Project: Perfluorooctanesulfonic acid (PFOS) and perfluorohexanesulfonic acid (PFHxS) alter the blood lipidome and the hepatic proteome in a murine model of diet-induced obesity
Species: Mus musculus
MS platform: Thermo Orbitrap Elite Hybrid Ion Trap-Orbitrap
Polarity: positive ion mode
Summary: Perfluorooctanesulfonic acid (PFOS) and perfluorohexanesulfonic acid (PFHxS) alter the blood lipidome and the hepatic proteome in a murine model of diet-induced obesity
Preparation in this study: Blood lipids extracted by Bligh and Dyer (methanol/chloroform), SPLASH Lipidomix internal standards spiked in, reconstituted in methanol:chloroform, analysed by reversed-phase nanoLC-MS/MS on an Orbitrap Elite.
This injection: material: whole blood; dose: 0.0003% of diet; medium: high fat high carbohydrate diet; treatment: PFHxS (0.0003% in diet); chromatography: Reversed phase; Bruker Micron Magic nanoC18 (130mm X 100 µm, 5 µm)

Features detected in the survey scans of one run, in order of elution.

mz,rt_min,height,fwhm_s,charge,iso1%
363.022,53.35,8.2e2,17,-,-
907.260,53.35,7.7e2,49,1,86
929.267,53.35,7.4e2,46,-,-
886.549,53.35,6.6e2,18,-,-
927.268,53.38,2.8e3,78,-,-
853.248,53.38,2.3e3,68,1,46
1002.285,53.38,1.6e3,80,-,-
931.224,53.38,8.4e2,37,-,-
671.152,53.44,2.9e3,98,-,-
524.361,53.44,1.7e3,45,-,-
806.206,53.44,1.1e3,86,1,67
860.600,53.44,1.1e3,71,-,-
563.165,53.44,8.8e2,36,-,-
863.564,53.44,8.2e2,41,-,-
1146.326,53.48,1.4e3,77,-,-
1221.346,53.48,1.1e3,36,1,96
724.440,53.48,1.1e3,77,-,-
761.205,53.48,1.0e3,66,-,-
803.159,53.48,9.9e2,33,-,-
435.308,53.48,9.6e2,47,2,55
860.532,53.48,8.7e2,36,-,-
713.091,53.48,7.4e2,57,-,-
728.144,53.50,1.6e3,41,1,69
1073.307,53.50,1.5e3,88,1,68
652.145,53.50,1.2e3,80,-,-
1220.345,53.50,9.1e2,51,-,-
1003.284,53.50,9.0e2,15,-,-
738.455,53.50,7.5e2,23,-,-
598.184,53.50,7.3e2,28,-,-
885.546,53.52,9.5e2,63,-,-
928.247,53.52,9.0e2,46,-,-
559.303,53.52,8.6e2,25,-,-
832.568,53.52,7.2e2,6,-,-
546.283,53.52,6.7e2,44,-,-
835.604,53.52,6.7e2,12,-,-
676.419,53.52,6.5e2,47,-,-
704.211,53.55,1.0e3,53,-,-
830.554,53.55,7.8e2,25,-,-
428.891,53.62,1.2e3,21,-,-
656.319,53.62,7.1e2,12,-,-
926.248,53.68,1.4e3,36,-,-
612.200,53.68,6.6e2,40,-,-
465.143,53.77,1.1e3,60,-,-
747.192,53.86,9.2e2,15,-,-
580.361,53.93,7.7e2,31,-,-
680.414,53.96,7.6e2,15,-,-
738.455,53.96,7.2e2,15,-,-
540.160,53.98,7.2e2,33,-,-
760.220,54.34,6.8e2,12,-,-
411.094,54.36,7.4e2,12,-,-
430.888,54.52,5.1e3,7,-,-
432.885,54.52,4.2e3,7,-,-
428.891,54.52,2.7e3,7,-,-
434.882,54.52,1.6e3,13,-,-
